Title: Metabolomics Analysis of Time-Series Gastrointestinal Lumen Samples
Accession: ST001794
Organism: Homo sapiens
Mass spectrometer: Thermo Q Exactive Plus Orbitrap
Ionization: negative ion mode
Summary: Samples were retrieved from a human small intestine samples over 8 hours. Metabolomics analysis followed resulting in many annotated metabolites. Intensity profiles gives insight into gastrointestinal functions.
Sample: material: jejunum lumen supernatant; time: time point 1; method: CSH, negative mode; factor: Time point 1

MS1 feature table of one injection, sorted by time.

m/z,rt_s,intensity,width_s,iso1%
187.0596,22,2.1e5,2,-
269.0651,22,2.1e5,2,-
221.0437,22,2.0e5,4,-
195.0282,22,1.9e5,2,-
211.2254,22,1.8e5,5,-
211.0597,22,1.7e5,4,-
220.0597,22,1.7e5,3,-
255.0496,22,1.7e5,2,-
209.0435,22,1.6e5,4,-
225.0752,22,1.6e5,2,-
295.0805,22,1.5e5,2,-
289.0703,22,1.5e5,4,-
295.0652,22,1.4e5,2,-
447.1273,22,6.4e4,2,-
260.9790,23,4.3e5,1,-
117.0175,23,4.3e5,4,-
243.1699,23,4.2e5,2,-
328.2225,23,3.6e5,2,-
275.1122,23,3.5e5,2,-
334.1756,23,3.3e5,2,-
174.0392,23,3.2e5,3,-
151.0383,23,3.0e5,4,-
137.0339,23,3.0e5,2,-
390.2048,23,2.5e5,2,-
181.9900,23,2.4e5,3,-
300.1913,23,2.1e5,2,-
255.0859,23,1.7e5,2,-
279.0861,23,1.7e5,4,-
201.0753,23,1.6e5,1,-
372.2121,23,1.5e5,3,-
437.1432,23,1.4e5,2,-
160.0235,23,1.2e5,6,-
314.1704,23,1.2e5,2,-
291.0861,23,6.9e4,3,-
315.0344,23,5.8e4,2,-
208.0599,23,5.8e4,3,-
342.2379,23,4.0e5,2,-
293.1745,23,3.4e5,2,-
165.0176,23,3.2e5,4,-
524.1459,23,2.4e5,2,-
328.1861,23,2.2e5,2,-
351.0705,23,2.2e5,4,-
247.0593,23,2.0e5,3,-
404.1026,23,1.9e5,2,-
429.2486,23,1.5e5,2,-
305.0657,23,1.4e5,3,-
157.0491,23,1.3e5,3,-
213.9623,23,1.2e5,3,-
163.0384,23,7.0e4,7,-
226.0567,24,3.6e5,3,-
481.2421,24,3.3e5,3,-
225.0570,24,3.2e5,2,-
303.0343,24,3.0e5,3,-
257.0534,24,2.9e5,3,-
277.0716,24,2.6e5,2,-
245.0638,24,2.5e5,3,-
206.0500,24,2.4e5,2,-
143.1059,24,2.2e5,3,-
204.0545,24,2.1e5,2,-
381.1182,24,1.9e5,3,-
323.0409,24,1.6e5,1,-
125.0226,24,1.6e5,4,-
189.0389,24,1.5e5,3,-
213.1322,24,1.5e5,14,-
209.0621,24,1.3e5,3,-
154.9968,24,8.2e4,7,-
256.2348,24,7.2e4,8,-
377.2708,24,4.7e5,2,-
253.0916,24,4.3e5,2,-
139.0053,24,4.2e5,2,-
143.0080,24,3.8e5,2,-
131.0332,24,3.6e5,3,-
125.8984,24,3.6e5,14,-
371.0519,24,3.4e5,2,-
383.0964,24,3.4e5,9,-
361.0926,24,3.3e5,2,-
269.0168,24,3.1e5,2,-
213.0155,24,3.1e5,2,-
119.0332,24,3.0e5,2,-
379.0670,24,2.9e5,2,-
177.0387,24,2.8e5,3,-
483.1308,24,2.8e5,2,-
239.0759,24,2.7e5,2,-
423.1091,24,2.7e5,2,-
212.0990,24,2.6e5,10,-
221.0650,24,2.5e5,2,-
135.0341,24,2.4e5,5,-
212.0511,24,2.2e5,9,-
173.0186,24,2.1e5,2,-
195.0859,24,2.1e5,2,-
149.0438,24,2.1e5,2,-
190.0341,24,2.0e5,3,-
361.0053,24,1.9e5,1,-
527.1385,24,1.8e5,2,-
249.0586,24,1.7e5,2,-
147.0281,25,4.3e5,5,-
398.0708,25,4.0e5,2,-
165.0400,25,4.0e5,2,-
254.0139,25,3.9e5,1,-
187.0958,25,3.7e5,4,-
233.0395,25,3.6e5,2,-
235.0599,25,3.6e5,5,-
130.0856,25,3.6e5,4,-
208.9843,25,2.8e5,2,-
191.0179,25,2.8e5,5,-
176.0337,25,2.3e5,2,-
147.9447,25,2.2e5,2,-
193.0338,25,2.0e5,2,-
175.0230,25,1.9e5,6,-
233.0288,25,1.8e5,4,-
180.0648,25,1.8e5,3,-
145.0124,25,1.7e5,2,-
177.0176,25,1.7e5,2,-
194.0442,25,1.6e5,3,-
527.1015,25,1.6e5,1,-
173.0802,25,1.6e5,2,-
155.9611,25,3.7e5,3,-
157.0852,25,3.4e5,2,-
241.0104,25,3.3e5,4,-
138.9858,25,2.3e5,3,-
157.9593,25,2.2e5,3,-
350.0864,25,1.9e5,7,-
425.1035,25,1.3e5,3,-
130.0127,25,1.3e5,4,-
178.0494,25,1.2e5,3,-
166.9779,26,3.7e5,3,-
219.0453,26,2.0e5,3,-
135.0281,26,1.6e5,4,-
358.1963,26,9.6e4,4,-
124.9666,26,3.5e5,3,-
167.9772,26,3.2e5,2,-
144.9727,26,2.8e5,2,-
165.9815,26,1.9e5,2,-
140.9814,26,1.9e5,3,-
200.9483,26,1.8e5,2,-
123.9701,26,1.2e5,2,-
122.9708,26,1.2e5,1,-
130.9423,26,8.8e4,2,-
164.0700,27,2.8e5,5,-
351.2160,27,2.2e5,3,-
381.0786,27,1.5e5,2,-
249.0757,27,5.6e4,2,-
225.1591,27,4.7e5,2,-
319.1898,27,2.3e5,3,-
203.0810,27,1.8e5,2,-
271.1650,27,1.6e5,2,-
309.0731,27,1.3e5,2,-
321.0965,27,9.8e4,7,-
219.0645,27,5.5e4,2,-
448.3047,28,3.1e5,2,-
487.3033,28,2.8e5,2,17
261.1360,28,2.6e5,2,-
156.9892,28,2.2e5,4,-
319.0807,28,1.8e5,3,-
317.0651,28,1.4e5,3,-
415.1015,28,1.3e5,3,-
261.0756,28,1.0e5,2,-
237.0756,28,9.6e4,3,-
271.0601,28,9.5e4,7,-
303.1198,28,7.6e4,2,-
121.0277,28,2.6e5,5,-
287.0547,28,2.5e5,6,-
398.0707,28,2.5e5,3,-
309.1692,28,2.2e5,3,-
337.0809,28,2.0e5,3,-
371.0519,28,1.8e5,2,-
259.0596,28,1.6e5,3,-
301.0701,28,1.2e5,3,-
329.1741,28,1.1e5,4,-
177.0541,28,1.0e5,3,-
143.0597,28,5.5e4,2,-
144.0438,29,1.8e5,2,-
267.0651,29,1.4e5,4,-
311.0547,29,1.0e5,3,-
529.1323,29,9.5e4,2,-
176.0336,29,2.0e5,5,-
335.1848,29,2.0e5,2,-
138.0179,29,1.7e5,3,-
223.0185,29,1.3e5,4,-
215.0809,29,9.7e4,21,-
150.0543,29,9.0e4,5,-
358.1496,29,1.3e5,4,-
246.9797,30,1.2e5,4,-
118.0280,30,1.1e5,10,-
368.0964,30,1.6e5,8,-
341.1742,30,1.5e5,2,-
158.8691,31,9.1e4,4,-
143.1059,32,2.2e5,4,-
389.0628,32,8.5e4,7,-
402.2593,33,3.3e5,2,-
249.1482,33,2.4e5,2,-
137.0257,33,1.7e5,6,-
377.2369,33,1.5e5,2,-
319.1900,33,1.3e5,3,-
154.9491,33,5.7e4,3,-
331.1899,34,1.2e5,2,-
515.1166,34,9.4e4,3,-
130.0393,34,9.0e4,3,-
141.0181,34,7.0e4,5,-
132.8660,34,2.1e5,11,-
